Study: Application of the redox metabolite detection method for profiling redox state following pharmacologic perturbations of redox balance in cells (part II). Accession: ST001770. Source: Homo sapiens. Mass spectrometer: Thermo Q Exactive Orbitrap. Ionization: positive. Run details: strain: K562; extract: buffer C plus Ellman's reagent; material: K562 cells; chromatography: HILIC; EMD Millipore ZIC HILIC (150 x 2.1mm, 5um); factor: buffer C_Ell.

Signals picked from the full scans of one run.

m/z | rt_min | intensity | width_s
135.101 | 9.91 | 3.7e5 | 95
72.081 | 9.91 | 1.4e5 | 9
116.034 | 9.95 | 9.9e5 | 11
505.029 | 9.95 | 9.4e5 | 13
505.037 | 9.95 | 7.0e5 | 9
274.068 | 9.95 | 5.5e5 | 11
420.331 | 9.95 | 3.7e5 | 300
184.052 | 9.95 | 2.8e5 | 11
126.266 | 9.95 | 2.1e5 | 11
88.076 | 9.95 | 2.1e5 | 172
761.586 | 9.95 | 1.9e5 | 41
294.054 | 9.95 | 1.5e5 | 128
177.032 | 9.95 | 1.1e5 | 9
165.088 | 9.99 | 4.3e5 | 17
430.036 | 9.99 | 3.5e5 | 11
475.094 | 9.99 | 1.9e5 | 15
788.611 | 9.99 | 1.7e5 | 9
119.085 | 9.99 | 1.5e5 | 261
611.101 | 10.02 | 3.1e5 | 9
609.115 | 10.02 | 1.1e5 | 9
339.069 | 10.06 | 8.9e5 | 15
448.047 | 10.06 | 8.1e5 | 15
310.112 | 10.06 | 4.9e5 | 13
738.086 | 10.06 | 3.6e5 | 9
544.122 | 10.06 | 2.7e5 | 15
184.090 | 10.06 | 2.3e5 | 19
250.092 | 10.06 | 1.8e5 | 22
417.090 | 10.06 | 1.8e5 | 26
277.150 | 10.06 | 1.6e5 | 9
950.929 | 10.06 | 1.6e5 | 11
158.045 | 10.06 | 1.3e5 | 9
119.089 | 10.06 | 1.3e5 | 13
927.139 | 10.09 | 4.8e5 | 9
275.052 | 10.09 | 2.5e5 | 11
183.734 | 10.09 | 1.4e5 | 11
291.016 | 10.09 | 1.2e5 | 9
234.024 | 10.13 | 9.5e5 | 19
845.148 | 10.13 | 9.1e5 | 11
656.096 | 10.13 | 7.3e5 | 11
606.144 | 10.13 | 6.6e5 | 11
